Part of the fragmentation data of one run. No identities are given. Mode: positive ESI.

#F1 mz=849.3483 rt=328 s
418.186 / 100
236.092 / 76
358.128 / 16
250.107 / 10
432.165 / 8
386.159 / 7
565.255 / 6
402.191 / 6
252.086 / 4
137.060 / 3
178.087 / 2

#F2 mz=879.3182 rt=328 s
639.281 / 100
565.254 / 76
638.279 / 53
595.264 / 52
192.102 / 41
835.349 / 38
577.254 / 27
637.276 / 26
791.335 / 24
484.217 / 22
252.086 / 21
250.107 / 21
485.217 / 21
442.203 / 20
206.118 / 16
483.212 / 14
443.207 / 14
236.092 / 13

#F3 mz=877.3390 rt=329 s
637.275 / 100
483.212 / 29
833.347 / 22
441.202 / 20
877.339 / 19
250.107 / 16
206.118 / 14
679.285 / 7
444.165 / 6
551.239 / 6
386.159 / 6
801.322 / 5
192.102 / 4
236.092 / 4
605.250 / 4
577.253 / 4
264.123 / 4
388.175 / 4

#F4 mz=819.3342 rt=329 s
192.102 / 100
388.175 / 45
236.092 / 30
819.331 / 25
579.270 / 22
549.260 / 19
775.342 / 17
314.139 / 14
565.253 / 13
287.054 / 9
743.317 / 9
595.264 / 8
208.097 / 7
621.283 / 6
137.060 / 6
358.128 / 5
425.208 / 4
715.325 / 4

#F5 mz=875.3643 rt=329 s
875.358 / 100
679.286 / 47
695.280 / 41
541.218 / 20
499.207 / 8
635.258 / 6
250.107 / 6
398.159 / 4
264.123 / 3
593.249 / 3
609.243 / 3
651.291 / 3
455.227 / 2
737.290 / 2
444.166 / 2
831.333 / 2
238.107 / 2
721.296 / 2

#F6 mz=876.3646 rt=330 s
876.362 / 100
680.289 / 40
696.284 / 34
542.221 / 13
679.286 / 10
695.281 / 9
541.218 / 8
500.211 / 5
250.107 / 4
499.207 / 3
264.123 / 3
594.252 / 2
636.277 / 2
738.295 / 2
610.245 / 2
251.110 / 2
637.273 / 2
722.301 / 2

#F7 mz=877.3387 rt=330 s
637.275 / 100
483.212 / 33
877.344 / 29
441.201 / 16
833.347 / 16
250.107 / 11
386.159 / 9
264.123 / 8
206.118 / 8
192.102 / 7
801.319 / 6
679.286 / 6
605.248 / 5
551.241 / 5
681.292 / 4
483.275 / 3
577.253 / 3
388.176 / 3

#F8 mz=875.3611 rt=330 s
875.359 / 100
679.286 / 45
695.281 / 41
541.218 / 19
499.208 / 8
250.107 / 5
264.123 / 3
609.242 / 3
593.249 / 3
737.292 / 2
428.170 / 2
635.299 / 2
721.297 / 2
455.228 / 2
651.292 / 2
413.170 / 1
446.181 / 1
444.164 / 1

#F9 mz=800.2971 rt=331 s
137.060 / 100
165.055 / 30
151.039 / 22
225.076 / 21
193.049 / 10
211.060 / 9
337.091 / 8
491.155 / 8
243.086 / 6
355.102 / 6
455.134 / 3
207.065 / 3
361.127 / 2
245.081 / 2
319.081 / 2

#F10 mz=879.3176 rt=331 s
565.254 / 100
595.265 / 66
192.102 / 40
577.254 / 33
252.086 / 24
791.340 / 14
369.181 / 13
879.330 / 13
639.279 / 9
759.310 / 9
137.060 / 8
208.096 / 7
236.091 / 7
803.308 / 7
448.203 / 6
374.122 / 6
399.191 / 6
835.339 / 6

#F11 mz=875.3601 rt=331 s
875.359 / 100
695.281 / 82
679.286 / 71
541.218 / 65
250.107 / 59
499.207 / 32
264.123 / 21
454.184 / 11
593.250 / 10
446.182 / 9
609.244 / 9
444.164 / 8
413.171 / 8
737.290 / 8
455.219 / 7
252.123 / 7
428.170 / 7
430.189 / 6

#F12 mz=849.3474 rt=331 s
418.186 / 100
236.092 / 68
358.128 / 14
402.190 / 11
565.255 / 11
252.087 / 8
250.107 / 8
432.165 / 7
386.159 / 6
192.102 / 5
137.060 / 3
761.322 / 2

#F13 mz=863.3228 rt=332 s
579.270 / 100
192.102 / 47
775.343 / 31
206.118 / 13
355.165 / 13
863.324 / 12
383.196 / 11
386.159 / 10
621.282 / 10
547.244 / 7
819.333 / 6
787.306 / 6
534.212 / 5
137.060 / 5
519.250 / 5
236.092 / 4
551.238 / 4
743.318 / 4

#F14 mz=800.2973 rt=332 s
137.060 / 100
165.055 / 29
151.039 / 16
225.075 / 15
193.050 / 8
211.060 / 5
337.092 / 5
355.102 / 5
243.086 / 4
491.154 / 4
361.126 / 3
207.065 / 2

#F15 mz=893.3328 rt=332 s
565.254 / 100
653.270 / 94
623.259 / 43
192.102 / 37
609.279 / 28
635.257 / 26
469.194 / 26
499.206 / 24
849.348 / 21
817.320 / 19
264.122 / 18
591.268 / 17
137.059 / 17
805.356 / 17
579.271 / 13
457.195 / 11
369.180 / 10
372.146 / 10

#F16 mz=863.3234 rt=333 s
579.270 / 100
192.102 / 47
775.343 / 29
355.166 / 13
863.326 / 12
206.118 / 12
383.197 / 12
386.160 / 10
621.282 / 9
547.243 / 7
787.308 / 5
819.338 / 5
519.250 / 5
534.211 / 5
137.060 / 4
425.206 / 4
533.224 / 4
743.320 / 4

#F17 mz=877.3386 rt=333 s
637.275 / 100
483.212 / 28
441.202 / 28
250.107 / 22
877.342 / 15
206.117 / 10
833.348 / 10
801.321 / 6
605.250 / 5
388.175 / 5
413.171 / 4
551.240 / 4
679.285 / 4
236.092 / 3
577.253 / 3
444.165 / 3
355.164 / 3
192.102 / 3

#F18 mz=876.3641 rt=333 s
876.362 / 100
696.284 / 25
680.289 / 23
542.221 / 8
695.280 / 7
679.286 / 6
541.218 / 6
250.107 / 4
500.210 / 3
636.252 / 3
499.207 / 3
722.302 / 3
844.338 / 2
251.111 / 2
802.327 / 1
264.123 / 1
594.252 / 1
610.246 / 1

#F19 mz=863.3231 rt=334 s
579.270 / 100
236.091 / 55
192.102 / 44
775.344 / 32
863.331 / 16
355.165 / 13
819.343 / 13
383.194 / 11
358.129 / 10
206.117 / 10
621.280 / 9
386.157 / 8
519.247 / 6
547.245 / 6
137.060 / 6
534.211 / 5
432.163 / 5
250.107 / 5

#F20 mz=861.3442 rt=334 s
861.343 / 100
817.354 / 51
621.280 / 40
637.275 / 38
483.213 / 13
250.107 / 10
192.102 / 7
785.327 / 7
663.291 / 6
441.202 / 5
370.164 / 4
679.286 / 4
264.123 / 3
446.181 / 2
575.238 / 2
829.319 / 2
757.334 / 2
609.243 / 2

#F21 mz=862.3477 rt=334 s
862.347 / 100
818.357 / 47
622.284 / 27
638.278 / 27
621.280 / 9
637.275 / 9
484.216 / 8
786.331 / 6
250.107 / 6
483.213 / 5
192.102 / 5
664.294 / 4
442.205 / 3
680.290 / 3
251.111 / 3
264.123 / 3
441.202 / 3
830.316 / 2

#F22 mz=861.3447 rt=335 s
621.280 / 100
637.275 / 73
861.343 / 71
192.102 / 62
483.212 / 42
817.353 / 34
441.201 / 26
250.107 / 23
264.123 / 14
386.160 / 14
679.289 / 13
355.165 / 10
663.285 / 9
370.165 / 8
785.326 / 7
589.255 / 6
551.236 / 6
413.172 / 6

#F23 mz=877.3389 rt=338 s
637.275 / 100
483.212 / 46
264.123 / 20
386.160 / 19
877.339 / 14
833.348 / 12
441.200 / 9
250.108 / 8
801.316 / 8
192.102 / 5
551.239 / 5
374.160 / 5
252.123 / 4
137.060 / 4
593.285 / 4
232.097 / 4
653.278 / 4
605.246 / 3

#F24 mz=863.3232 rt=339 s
579.270 / 100
206.117 / 38
386.159 / 27
775.345 / 24
863.330 / 20
192.102 / 17
383.196 / 11
236.091 / 10
137.060 / 8
593.284 / 7
621.286 / 6
547.245 / 6
623.296 / 5
819.341 / 5
374.161 / 5
355.164 / 5
534.214 / 5
743.320 / 5

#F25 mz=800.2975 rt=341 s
137.060 / 100
165.055 / 26
151.039 / 18
225.076 / 16
337.091 / 12
193.049 / 8
211.060 / 8
355.102 / 8
491.155 / 6
243.086 / 4
361.126 / 2
369.118 / 2
207.065 / 2

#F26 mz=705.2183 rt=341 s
257.081 / 100
165.055 / 76
275.090 / 24
407.110 / 23
229.086 / 23
439.140 / 22
137.060 / 17
631.180 / 14
243.065 / 8
211.076 / 8
239.069 / 7
663.205 / 7
599.152 / 5
380.179 / 4
357.093 / 4
365.206 / 4
389.124 / 4

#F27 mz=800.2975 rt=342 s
137.060 / 100
165.055 / 31
151.039 / 18
225.076 / 18
337.092 / 13
193.050 / 10
355.102 / 7
211.060 / 7
243.086 / 6
491.155 / 5
207.065 / 3
127.039 / 2

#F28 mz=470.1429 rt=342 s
212.068 / 100
274.068 / 37
109.026 / 21
290.100 / 13
470.141 / 10
244.058 / 10
252.087 / 6
426.151 / 4
190.086 / 3
230.079 / 3
268.117 / 3
137.060 / 2
186.053 / 2
408.139 / 2

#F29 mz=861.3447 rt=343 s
637.275 / 100
232.133 / 77
621.280 / 68
861.344 / 55
483.212 / 53
817.351 / 30
441.203 / 30
250.107 / 26
206.117 / 23
458.217 / 22
137.060 / 20
426.190 / 16
264.123 / 12
386.159 / 12
290.139 / 11
785.330 / 11
192.101 / 9
577.253 / 8

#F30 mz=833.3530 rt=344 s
402.191 / 100
236.091 / 83
358.128 / 17
250.106 / 8
432.165 / 7
418.185 / 6
301.070 / 6
370.164 / 5
192.102 / 4
549.261 / 4
137.060 / 3
637.273 / 3
565.256 / 3
745.332 / 3

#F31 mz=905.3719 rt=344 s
665.306 / 100
905.369 / 48
511.244 / 26
220.133 / 21
861.380 / 17
469.232 / 13
414.191 / 11
234.149 / 10
264.123 / 9
250.107 / 9
383.197 / 6
633.280 / 5
707.316 / 5
829.349 / 5
579.269 / 5
609.243 / 4
675.293 / 3
444.165 / 3

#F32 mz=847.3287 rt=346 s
563.275 / 100
192.102 / 57
759.348 / 36
579.269 / 29
206.118 / 14
355.165 / 14
847.328 / 12
383.197 / 12
386.159 / 11
531.250 / 9
605.286 / 7
121.065 / 6
411.191 / 6
803.342 / 6
236.092 / 6
771.315 / 6
425.209 / 6
727.319 / 6

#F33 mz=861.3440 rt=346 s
621.280 / 100
637.275 / 57
483.212 / 49
441.201 / 45
250.107 / 42
861.345 / 20
206.118 / 18
817.352 / 12
785.327 / 11
232.133 / 8
355.165 / 7
467.257 / 7
137.060 / 6
413.172 / 5
164.070 / 5
192.102 / 5
589.254 / 5
397.175 / 4

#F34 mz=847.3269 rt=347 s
579.269 / 100
192.102 / 83
563.274 / 78
759.348 / 51
847.332 / 24
206.117 / 23
355.165 / 21
383.196 / 19
236.091 / 15
605.290 / 11
803.339 / 10
727.324 / 10
137.059 / 9
386.159 / 8
370.166 / 8
547.244 / 8
411.189 / 8
621.281 / 7

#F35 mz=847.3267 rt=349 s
563.274 / 100
192.102 / 54
579.270 / 25
759.350 / 18
847.331 / 14
355.165 / 12
383.196 / 11
206.118 / 10
531.249 / 6
236.091 / 5
386.161 / 5
425.209 / 5
121.065 / 5
727.320 / 4
771.309 / 4
384.205 / 4
685.314 / 4
621.281 / 4

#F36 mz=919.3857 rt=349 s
679.322 / 100
919.385 / 56
525.259 / 29
234.149 / 28
875.395 / 28
250.107 / 16
483.249 / 12
428.206 / 11
264.123 / 9
721.335 / 9
397.212 / 9
633.280 / 7
647.292 / 6
593.286 / 6
843.363 / 6
689.303 / 5
511.243 / 5
609.245 / 4

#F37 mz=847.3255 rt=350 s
579.270 / 100
192.102 / 73
563.271 / 37
759.350 / 27
847.330 / 20
206.118 / 17
236.092 / 15
355.165 / 15
383.196 / 14
727.320 / 10
547.242 / 8
685.308 / 7
388.175 / 7
370.165 / 7
137.060 / 6
425.207 / 6
699.330 / 6
771.312 / 5

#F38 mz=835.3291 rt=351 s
236.092 / 100
404.170 / 91
358.128 / 19
432.165 / 7
372.143 / 4
137.059 / 3
268.118 / 2

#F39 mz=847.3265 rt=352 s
579.270 / 100
192.102 / 67
563.271 / 33
759.348 / 27
236.092 / 26
847.330 / 19
355.165 / 18
206.118 / 18
383.197 / 14
547.244 / 8
727.323 / 7
370.164 / 6
685.311 / 6
534.210 / 5
425.206 / 5
137.060 / 4
771.311 / 4
605.288 / 4

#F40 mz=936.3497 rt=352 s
137.060 / 100
165.055 / 97
151.039 / 14
225.076 / 10
193.050 / 9
361.128 / 6
329.101 / 5
343.118 / 4
347.112 / 4
207.065 / 4
287.091 / 3
521.146 / 2
553.167 / 2

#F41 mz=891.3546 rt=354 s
607.301 / 100
250.107 / 50
803.375 / 32
220.133 / 28
236.092 / 17
891.354 / 16
206.118 / 13
414.191 / 11
411.228 / 10
446.176 / 10
192.101 / 9
575.278 / 8
137.060 / 8
383.198 / 8
649.312 / 8
372.145 / 8
771.346 / 7
847.367 / 5

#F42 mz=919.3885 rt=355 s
679.322 / 100
919.386 / 50
137.060 / 25
234.149 / 25
525.260 / 23
875.394 / 17
250.107 / 16
483.248 / 13
428.207 / 9
264.123 / 8
721.334 / 7
397.213 / 7
593.285 / 6
248.165 / 5
647.301 / 5
609.242 / 5
138.063 / 5
446.182 / 3

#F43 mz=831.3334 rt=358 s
591.270 / 100
831.333 / 55
677.270 / 11
437.209 / 10
559.245 / 8
787.348 / 6
137.060 / 6
246.149 / 5
234.149 / 4
423.191 / 4
633.280 / 4
455.220 / 4
426.191 / 3
369.181 / 3
549.225 / 3
531.250 / 2
232.134 / 2

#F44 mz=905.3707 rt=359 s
621.316 / 100
192.102 / 40
817.389 / 27
905.374 / 14
425.242 / 13
248.164 / 9
355.165 / 8
386.159 / 7
589.292 / 7
663.326 / 7
234.149 / 6
374.160 / 5
785.362 / 5
278.139 / 5
397.213 / 4
467.255 / 4
137.060 / 4
861.375 / 4

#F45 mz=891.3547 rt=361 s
607.301 / 100
220.133 / 32
891.355 / 15
278.139 / 13
418.186 / 13
803.373 / 12
411.228 / 11
383.196 / 10
234.149 / 7
386.160 / 7
575.275 / 7
236.092 / 6
192.102 / 6
206.117 / 6
649.310 / 6
137.060 / 5
771.344 / 4
414.190 / 4

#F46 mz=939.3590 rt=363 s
655.301 / 100
851.374 / 58
939.355 / 57
137.060 / 30
895.365 / 14
192.102 / 12
138.063 / 10
697.315 / 8
863.338 / 8
819.347 / 6
459.227 / 6
907.332 / 4
165.055 / 4
268.134 / 4
386.160 / 4
623.274 / 4
595.280 / 4
282.149 / 4

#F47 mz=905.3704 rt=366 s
621.317 / 100
817.388 / 32
236.092 / 29
234.149 / 21
905.370 / 20
192.102 / 12
206.118 / 12
425.242 / 11
250.107 / 9
861.379 / 8
137.060 / 8
663.320 / 7
873.334 / 6
397.212 / 6
561.295 / 5
734.676 / 5
551.647 / 5
358.130 / 5

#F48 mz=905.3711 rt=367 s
621.317 / 100
817.391 / 32
234.149 / 31
206.117 / 15
236.093 / 14
905.360 / 13
192.101 / 10
428.208 / 9
397.214 / 9
425.242 / 8
663.328 / 8
589.292 / 6
137.060 / 5
861.375 / 5
561.294 / 5
467.254 / 4
453.241 / 4
534.211 / 4

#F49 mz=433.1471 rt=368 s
433.147 / 100
401.121 / 45
151.039 / 11
237.095 / 7
236.092 / 7
207.102 / 5
193.050 / 4
267.123 / 3
331.078 / 3
165.055 / 2
359.130 / 2
137.060 / 1
123.044 / 1
252.087 / 1
265.067 / 1
271.060 / 1
415.132 / 1
253.089 / 1

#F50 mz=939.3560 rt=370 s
655.301 / 100
851.374 / 37
268.133 / 34
206.118 / 13
462.191 / 11
192.102 / 10
137.060 / 10
939.355 / 10
697.318 / 10
459.230 / 10
431.198 / 9
236.092 / 7
595.279 / 6
623.272 / 5
819.349 / 5
895.363 / 5
609.258 / 4
355.165 / 4

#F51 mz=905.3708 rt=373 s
621.316 / 100
234.149 / 31
817.389 / 13
905.369 / 13
425.244 / 10
236.091 / 9
192.103 / 8
397.213 / 8
428.208 / 6
248.165 / 6
589.291 / 6
386.160 / 6
206.117 / 5
153.019 / 4
785.357 / 4
829.344 / 3
137.059 / 3
426.253 / 3

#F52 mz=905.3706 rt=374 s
621.317 / 100
236.092 / 29
474.249 / 24
234.148 / 22
905.370 / 21
153.018 / 17
817.392 / 16
248.164 / 15
292.153 / 11
386.160 / 10
192.102 / 10
397.213 / 8
358.127 / 7
589.289 / 6
425.244 / 6
273.039 / 6
137.060 / 6
785.362 / 5

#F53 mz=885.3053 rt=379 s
258.074 / 100
454.147 / 53
214.084 / 47
410.157 / 4
236.092 / 3

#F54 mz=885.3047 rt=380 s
258.074 / 100
454.147 / 55
214.084 / 44
410.158 / 3
236.091 / 3

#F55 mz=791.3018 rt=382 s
551.238 / 100
673.275 / 19
595.228 / 11
537.223 / 5
415.186 / 3
717.259 / 2

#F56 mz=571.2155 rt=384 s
571.215 / 100
373.125 / 36
401.120 / 25
221.078 / 9
369.093 / 4
228.087 / 1
341.099 / 1
527.318 / 1
193.083 / 1
237.074 / 1
265.067 / 1
97.102 / 1
165.054 / 1
69.071 / 1
67.055 / 1

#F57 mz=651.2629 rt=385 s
651.262 / 100
457.183 / 75
299.089 / 15
321.131 / 11
493.165 / 7
217.068 / 6
577.190 / 4
301.091 / 3
137.060 / 3
383.109 / 2

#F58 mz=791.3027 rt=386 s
551.239 / 100
164.071 / 27
673.275 / 15
595.227 / 9
286.107 / 7
537.224 / 4
137.059 / 4
415.185 / 3
717.263 / 2

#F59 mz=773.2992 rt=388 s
457.183 / 100
773.298 / 95
339.105 / 67
299.089 / 16
137.060 / 14
615.200 / 12
321.131 / 8
423.127 / 5
699.224 / 5
429.188 / 4
355.152 / 3
165.054 / 3
367.099 / 3

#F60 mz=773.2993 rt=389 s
457.184 / 100
773.299 / 94
339.105 / 52
137.060 / 20
423.127 / 11
299.090 / 9
321.132 / 5
184.074 / 4
615.213 / 3
141.865 / 3
530.406 / 3
316.754 / 3
168.840 / 3

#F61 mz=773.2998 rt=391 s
773.299 / 100
457.183 / 61
339.105 / 32
137.060 / 17
699.224 / 15
423.126 / 11
299.089 / 9
355.152 / 7
367.100 / 5
429.188 / 4
701.236 / 4
184.074 / 3
321.130 / 3
304.972 / 3
82.877 / 2
496.178 / 2
69.017 / 2
57.014 / 2

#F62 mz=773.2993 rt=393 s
773.297 / 100
457.183 / 56
339.105 / 30
137.059 / 23
533.225 / 19
299.089 / 7
355.150 / 6
615.205 / 6
263.219 / 4
367.098 / 4
116.056 / 3

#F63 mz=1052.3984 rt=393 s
315.086 / 100
165.055 / 63
465.118 / 47
151.039 / 35
283.061 / 31
267.122 / 29
255.065 / 28
507.128 / 28
207.102 / 24
497.144 / 24
301.070 / 17
581.201 / 12
193.049 / 11
525.135 / 10
539.153 / 9
281.138 / 9
479.137 / 9
333.098 / 8

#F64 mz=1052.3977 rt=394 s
315.086 / 100
165.055 / 55
283.059 / 32
151.039 / 25
465.116 / 23
581.204 / 21
207.102 / 19
255.067 / 19
281.139 / 17
525.140 / 16
497.144 / 12
301.071 / 11
193.050 / 11
507.131 / 11
539.152 / 10
549.175 / 9
267.124 / 9
333.099 / 8

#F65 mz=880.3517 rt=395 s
383.196 / 100
667.249 / 74
458.180 / 55
262.107 / 46
579.269 / 18
137.060 / 5
505.233 / 5
547.244 / 5
192.102 / 4
276.124 / 4
304.117 / 3
236.092 / 3
880.361 / 3
384.145 / 3
290.101 / 3
789.283 / 3
757.265 / 3
623.256 / 2

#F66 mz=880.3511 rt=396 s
383.196 / 100
667.249 / 77
458.181 / 58
262.107 / 41
579.271 / 20
137.060 / 6
192.102 / 4
547.244 / 4
505.233 / 4
290.102 / 3
384.144 / 3
304.118 / 3
236.092 / 3
351.170 / 2
757.257 / 2
193.111 / 2

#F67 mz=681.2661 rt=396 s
441.202 / 100
681.264 / 20
409.175 / 12
350.162 / 9
637.275 / 6
355.164 / 6
413.171 / 5
605.246 / 3
224.092 / 2
218.118 / 2
87.045 / 2
338.140 / 2

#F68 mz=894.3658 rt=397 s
681.266 / 100
441.202 / 88
472.197 / 32
637.277 / 22
458.182 / 19
276.124 / 14
262.107 / 12
409.176 / 6
350.163 / 4
483.213 / 4
803.294 / 3
482.178 / 3
781.125 / 3
355.165 / 3
362.440 / 3
413.171 / 3
137.060 / 3
404.017 / 2

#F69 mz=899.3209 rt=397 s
377.147 / 100
355.165 / 80
463.183 / 76
421.136 / 62
573.221 / 60
659.258 / 54
703.248 / 46
617.211 / 33
541.197 / 16
395.159 / 14
349.118 / 13
109.027 / 10
899.324 / 8
137.060 / 6
746.047 / 5
816.386 / 5
301.960 / 5
477.236 / 4

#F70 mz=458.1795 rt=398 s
262.107 / 100
458.181 / 63
304.118 / 24
276.123 / 20
417.151 / 20
165.055 / 18
137.060 / 16
278.138 / 13
322.129 / 12
151.039 / 11
199.096 / 11
331.117 / 10
290.102 / 9
271.077 / 9
225.076 / 6
385.126 / 6
193.050 / 6
263.115 / 6

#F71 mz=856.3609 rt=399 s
137.060 / 100
165.055 / 92
151.039 / 21
343.117 / 16
193.049 / 12
207.101 / 12
225.076 / 9
267.123 / 8
281.138 / 7
207.065 / 6
183.066 / 4
361.129 / 3
329.103 / 3
335.258 / 3
123.044 / 2
287.092 / 2
403.174 / 2

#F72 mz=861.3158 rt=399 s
861.314 / 100
625.189 / 73
699.263 / 65
597.194 / 49
787.241 / 46
759.248 / 26
565.168 / 19
593.163 / 14
649.227 / 12
607.178 / 9
681.252 / 7
425.107 / 7
427.121 / 6
579.186 / 6
401.121 / 6
499.177 / 5
667.232 / 5
399.126 / 4

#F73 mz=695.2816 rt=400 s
499.207 / 100
695.280 / 45
413.171 / 14
481.198 / 8
467.181 / 6
408.169 / 5
137.060 / 5
87.045 / 2
427.192 / 2
372.026 / 2

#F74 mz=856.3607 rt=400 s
165.055 / 100
137.060 / 49
343.118 / 21
151.039 / 19
193.050 / 13
225.075 / 11
207.102 / 7
267.122 / 7
207.065 / 5
361.129 / 4
281.138 / 4
329.102 / 4
183.065 / 4
403.175 / 3
609.235 / 3
493.148 / 3
269.081 / 2
335.259 / 2

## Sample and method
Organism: Olea europaea
Instrument: Orbitrap Fusion
Material: leaf
Setting: botanical garden, adult live plants
Title: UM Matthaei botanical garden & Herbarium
